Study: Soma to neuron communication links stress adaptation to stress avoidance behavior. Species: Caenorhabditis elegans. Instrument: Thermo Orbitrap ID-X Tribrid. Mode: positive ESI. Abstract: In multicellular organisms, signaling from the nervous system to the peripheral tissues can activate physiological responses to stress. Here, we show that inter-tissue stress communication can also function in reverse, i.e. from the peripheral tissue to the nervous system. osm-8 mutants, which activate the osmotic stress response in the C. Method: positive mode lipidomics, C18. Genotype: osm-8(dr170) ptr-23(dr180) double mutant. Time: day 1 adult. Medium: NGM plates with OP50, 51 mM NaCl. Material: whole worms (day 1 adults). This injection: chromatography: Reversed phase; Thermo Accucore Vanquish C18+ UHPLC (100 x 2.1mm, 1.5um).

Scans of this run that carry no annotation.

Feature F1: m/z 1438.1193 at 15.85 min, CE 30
x=605.5508 y=100
x=551.5450 y=79
x=518.6532 y=32
x=200.2438 y=28
x=326.1996 y=27

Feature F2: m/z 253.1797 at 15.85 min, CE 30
x=53.5734 y=100
x=228.3841 y=95
x=97.2315 y=95
x=50.2251 y=94
x=55.8356 y=90
x=78.3784 y=88
x=240.0493 y=86
x=83.5652 y=83

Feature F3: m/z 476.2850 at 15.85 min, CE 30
x=88.1115 y=100
x=59.0606 y=91
x=61.8492 y=61
x=181.0240 y=61
x=112.2212 y=59
x=319.4070 y=53
x=58.8231 y=50

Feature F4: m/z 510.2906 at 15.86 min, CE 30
x=231.5560 y=100
x=66.6722 y=96
x=145.3237 y=92
x=302.1264 y=87
x=166.3990 y=86
x=147.2571 y=83
x=139.1090 y=82

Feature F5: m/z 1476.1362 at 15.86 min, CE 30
x=605.5506 y=100
x=589.5539 y=83
x=606.5543 y=18
x=914.1981 y=13
x=770.8365 y=10
x=223.2693 y=10
x=1128.6918 y=9
x=400.2548 y=8

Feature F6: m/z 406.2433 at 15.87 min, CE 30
x=382.1800 y=100
x=59.6789 y=95
x=63.4195 y=89
x=235.9985 y=88
x=195.4210 y=86
x=77.9976 y=85
x=125.6789 y=85

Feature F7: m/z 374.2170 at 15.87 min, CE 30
x=88.1118 y=100
x=59.0603 y=83
x=208.0378 y=74
x=72.8881 y=70
x=120.8733 y=66

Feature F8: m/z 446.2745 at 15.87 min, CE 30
x=88.1118 y=100
x=371.3504 y=82
x=102.1273 y=79
x=210.0461 y=59

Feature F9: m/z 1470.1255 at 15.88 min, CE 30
x=363.2893 y=100
x=339.2907 y=63
x=392.2930 y=34
x=378.2762 y=19
x=325.2735 y=15
x=613.5555 y=14
x=184.0746 y=13
x=1272.3092 y=13
x=1170.1932 y=11
x=838.6245 y=10

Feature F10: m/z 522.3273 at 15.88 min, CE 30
x=76.1512 y=100
x=267.6548 y=97
x=469.7800 y=97
x=65.2973 y=94
x=58.9509 y=92
x=110.6989 y=90
x=194.6845 y=85
x=266.4380 y=85

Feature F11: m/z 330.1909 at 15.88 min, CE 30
x=88.1118 y=100
x=107.9623 y=80
x=139.9900 y=77
x=327.6769 y=75

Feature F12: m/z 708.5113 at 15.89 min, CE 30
x=495.2643 y=100
x=551.3300 y=83
x=607.3926 y=61
x=663.4569 y=32
x=552.3350 y=14
x=326.0370 y=13
x=318.3943 y=12
x=331.9489 y=12
x=116.9932 y=11
x=82.0065 y=11

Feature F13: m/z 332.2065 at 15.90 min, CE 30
x=264.7909 y=100
x=316.1279 y=99
x=321.9348 y=98

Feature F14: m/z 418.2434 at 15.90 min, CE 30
x=88.1122 y=100
x=119.0236 y=55
x=126.0675 y=48
x=221.8188 y=47

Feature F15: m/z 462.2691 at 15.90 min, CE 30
x=70.2929 y=100
x=183.5366 y=93
x=236.8746 y=89
x=58.7527 y=87
x=58.5316 y=86
x=56.0243 y=79

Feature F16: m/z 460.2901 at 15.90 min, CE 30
x=383.3144 y=100
x=159.0652 y=90
x=102.1271 y=64
x=88.1120 y=61
x=284.8703 y=58
x=247.1929 y=53
x=177.8546 y=53
x=316.8682 y=51

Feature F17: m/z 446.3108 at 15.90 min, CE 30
x=88.1121 y=100
x=102.1275 y=71
x=256.6336 y=71
x=229.5941 y=67
x=223.2970 y=64
x=89.3607 y=61
x=191.7294 y=61
x=51.6781 y=59

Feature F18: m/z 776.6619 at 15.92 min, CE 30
x=184.0732 y=100
x=185.0766 y=11
x=186.0777 y=7
x=86.0963 y=3

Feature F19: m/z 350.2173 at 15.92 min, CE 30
x=200.7661 y=100
x=287.7984 y=94
x=71.2543 y=94

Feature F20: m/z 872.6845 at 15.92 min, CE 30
x=184.0732 y=100
x=185.0769 y=18
x=186.0782 y=7
x=816.6407 y=6
x=98.1027 y=5
x=289.8405 y=5
x=555.8445 y=4
x=378.7399 y=4

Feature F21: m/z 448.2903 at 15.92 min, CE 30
x=88.1118 y=100
x=102.1278 y=32
x=51.9356 y=30
x=59.9336 y=27

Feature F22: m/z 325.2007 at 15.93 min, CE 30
x=268.4280 y=100
x=138.2635 y=93
x=240.6836 y=89
x=116.6887 y=87
x=134.9249 y=84
x=155.5269 y=82
x=60.0356 y=82
x=155.4831 y=79
x=138.2954 y=71

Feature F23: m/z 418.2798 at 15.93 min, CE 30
x=88.1117 y=100
x=60.0667 y=57
x=112.7926 y=57
x=286.4439 y=50
x=129.4615 y=49

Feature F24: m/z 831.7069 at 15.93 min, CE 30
x=184.0731 y=100
x=325.2753 y=4
x=327.9525 y=4
x=577.5580 y=4
x=161.1271 y=4
x=633.0014 y=3
x=287.3593 y=3
x=124.1606 y=3

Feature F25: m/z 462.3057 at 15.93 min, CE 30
x=193.0369 y=100
x=223.0263 y=99
x=161.6481 y=90

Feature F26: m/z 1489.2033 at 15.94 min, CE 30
x=184.0733 y=100
x=263.0481 y=5
x=749.3369 y=4

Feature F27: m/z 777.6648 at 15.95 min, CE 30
x=184.0731 y=100
x=185.0766 y=22
x=186.0775 y=12
x=146.9816 y=4

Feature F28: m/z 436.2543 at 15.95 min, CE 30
x=149.0230 y=100
x=167.0340 y=30
x=302.3001 y=13
x=71.0854 y=12
x=127.0084 y=11
x=89.8892 y=11
x=380.4189 y=10

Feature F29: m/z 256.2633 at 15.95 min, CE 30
x=256.2619 y=100
x=143.9766 y=15
x=78.3986 y=13
x=90.5413 y=13
x=82.4434 y=12

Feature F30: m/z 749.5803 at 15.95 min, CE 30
x=88.1117 y=100
x=608.5631 y=55
x=325.2964 y=21
x=125.1568 y=21
x=288.8968 y=20
x=607.5706 y=19
x=154.9095 y=19

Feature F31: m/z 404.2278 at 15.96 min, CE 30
x=88.1119 y=100
x=245.0608 y=62
x=336.8273 y=62
x=115.9522 y=62
x=53.0392 y=61
x=186.9993 y=54

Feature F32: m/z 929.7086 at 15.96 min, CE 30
x=174.1598 y=100
x=156.1499 y=31
x=157.1352 y=30
x=392.2133 y=24
x=314.0223 y=21
x=106.0462 y=19

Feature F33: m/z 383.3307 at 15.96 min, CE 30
x=383.3311 y=100
x=74.2415 y=18
x=147.5634 y=16
x=109.1782 y=15
x=144.0756 y=15
x=69.7550 y=14

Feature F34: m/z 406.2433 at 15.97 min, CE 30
x=397.2973 y=100
x=328.8125 y=66
x=88.1115 y=65
x=262.2711 y=64
x=233.9827 y=53

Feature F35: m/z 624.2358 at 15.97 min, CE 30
x=239.0961 y=100
x=221.0847 y=98
x=225.0422 y=82
x=111.0440 y=79
x=299.0595 y=64
x=295.1025 y=61

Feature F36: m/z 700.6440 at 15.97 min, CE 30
x=255.6304 y=100
x=103.0319 y=98
x=168.5170 y=95
x=256.1786 y=91
x=253.0213 y=90
x=137.7015 y=85
x=78.2630 y=83

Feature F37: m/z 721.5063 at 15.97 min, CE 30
x=155.6555 y=100
x=579.5449 y=96
x=148.4269 y=92
x=220.4446 y=88
x=94.1684 y=85
x=75.7384 y=76

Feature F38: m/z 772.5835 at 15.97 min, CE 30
x=184.0733 y=100

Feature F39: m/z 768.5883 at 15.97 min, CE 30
x=164.0083 y=100
x=627.5411 y=72
x=120.9655 y=72
x=362.2793 y=46
x=184.0738 y=36
x=275.7091 y=33
x=309.7369 y=32
x=124.1571 y=32

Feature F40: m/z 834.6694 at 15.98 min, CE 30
x=184.0730 y=100
x=251.9538 y=15
x=348.9210 y=13
x=392.8249 y=12
x=207.1059 y=12

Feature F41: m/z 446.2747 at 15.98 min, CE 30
x=88.1119 y=100
x=102.1279 y=41
x=54.1226 y=38
x=85.3645 y=37
x=171.4752 y=33
x=400.9019 y=32
x=61.4350 y=32
x=53.2434 y=30

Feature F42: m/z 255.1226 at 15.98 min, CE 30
x=128.2321 y=100
x=149.9328 y=90
x=238.5595 y=86
x=64.6134 y=84

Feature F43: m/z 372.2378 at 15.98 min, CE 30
x=88.1119 y=100
x=159.9429 y=45
x=124.0163 y=45
x=59.8946 y=43
x=64.0713 y=42

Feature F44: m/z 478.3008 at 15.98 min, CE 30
x=88.1118 y=100
x=222.9214 y=6
x=406.1559 y=5
x=200.8746 y=5

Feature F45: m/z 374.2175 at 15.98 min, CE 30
x=88.1122 y=100
x=185.9656 y=40
x=76.6824 y=37
x=86.7087 y=34

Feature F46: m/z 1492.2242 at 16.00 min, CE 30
x=736.5607 y=100
x=612.5696 y=93
x=737.5672 y=86
x=795.6382 y=72
x=613.5675 y=66
x=796.6349 y=63
x=184.0741 y=13
x=696.0223 y=12
x=397.7238 y=11

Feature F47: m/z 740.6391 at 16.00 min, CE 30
x=113.0595 y=100
x=86.9926 y=59
x=98.6835 y=59
x=100.5925 y=54
x=101.3319 y=50

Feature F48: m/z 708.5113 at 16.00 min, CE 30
x=551.3293 y=100
x=495.2663 y=94
x=607.3921 y=87
x=663.4510 y=39
x=439.2036 y=13
x=608.3944 y=9

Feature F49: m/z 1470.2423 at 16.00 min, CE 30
x=184.0737 y=100
x=725.2136 y=33
x=276.1334 y=32
x=158.8916 y=32
x=492.8948 y=32
x=190.1489 y=31

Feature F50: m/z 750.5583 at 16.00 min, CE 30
x=88.1119 y=100
x=622.2700 y=3
x=168.4314 y=3

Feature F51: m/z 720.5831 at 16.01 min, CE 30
x=720.5827 y=100
x=80.0651 y=6
x=660.5659 y=5
x=548.5070 y=2
x=465.2427 y=2
x=528.2063 y=2
x=101.0600 y=2
x=121.8809 y=2
x=329.7303 y=1

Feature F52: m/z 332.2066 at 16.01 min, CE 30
x=88.1121 y=100
x=169.0849 y=76
x=260.4820 y=60
x=57.5057 y=54
x=58.7760 y=53

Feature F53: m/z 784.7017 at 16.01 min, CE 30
x=88.1119 y=100
x=643.5682 y=37
x=184.0732 y=23
x=142.9621 y=6
x=644.5699 y=5
x=301.1847 y=5

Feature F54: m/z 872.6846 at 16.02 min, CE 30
x=184.0740 y=100
x=96.4940 y=38
x=300.3768 y=36
x=98.1175 y=32
x=152.1036 y=31
x=135.6555 y=31
x=116.2072 y=30

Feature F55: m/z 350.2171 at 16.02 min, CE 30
x=337.0546 y=100
x=89.8752 y=79
x=154.7709 y=75
x=93.3067 y=75
x=123.8027 y=70

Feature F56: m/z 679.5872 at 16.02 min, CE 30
x=489.5041 y=100
x=113.0596 y=60
x=551.3330 y=55
x=83.0494 y=40
x=549.3281 y=32
x=123.1142 y=32
x=499.7608 y=31
x=149.8326 y=27

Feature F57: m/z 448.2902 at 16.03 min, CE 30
x=88.1118 y=100
x=59.0603 y=61
x=353.3676 y=24
x=161.1883 y=19

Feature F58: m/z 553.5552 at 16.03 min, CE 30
x=59.0603 y=100
x=97.3855 y=48
x=174.8855 y=42

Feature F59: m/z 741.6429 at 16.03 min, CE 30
x=337.2734 y=100
x=339.2902 y=72
x=681.5369 y=40
x=406.3092 y=34
x=325.2751 y=26
x=97.1011 y=25

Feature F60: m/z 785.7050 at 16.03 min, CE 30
x=184.0730 y=100
x=250.2534 y=46
x=88.1119 y=25
x=238.2531 y=12
x=588.5698 y=11
x=644.5679 y=7
x=268.2636 y=6
x=250.2854 y=5
x=606.5851 y=4
x=322.8094 y=3
x=654.4698 y=3
x=421.9192 y=3
x=95.0892 y=3

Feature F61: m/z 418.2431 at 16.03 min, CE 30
x=88.1120 y=100
x=74.0964 y=39
x=99.0436 y=38
x=102.1290 y=37
x=53.9166 y=30

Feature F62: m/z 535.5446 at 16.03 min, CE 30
x=59.0603 y=100
x=88.1114 y=39
x=116.1445 y=28
x=71.9489 y=27

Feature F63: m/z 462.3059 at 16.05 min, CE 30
x=88.1121 y=100
x=59.0602 y=49
x=102.1277 y=49
x=97.0647 y=40
x=137.1334 y=36
x=245.1380 y=32
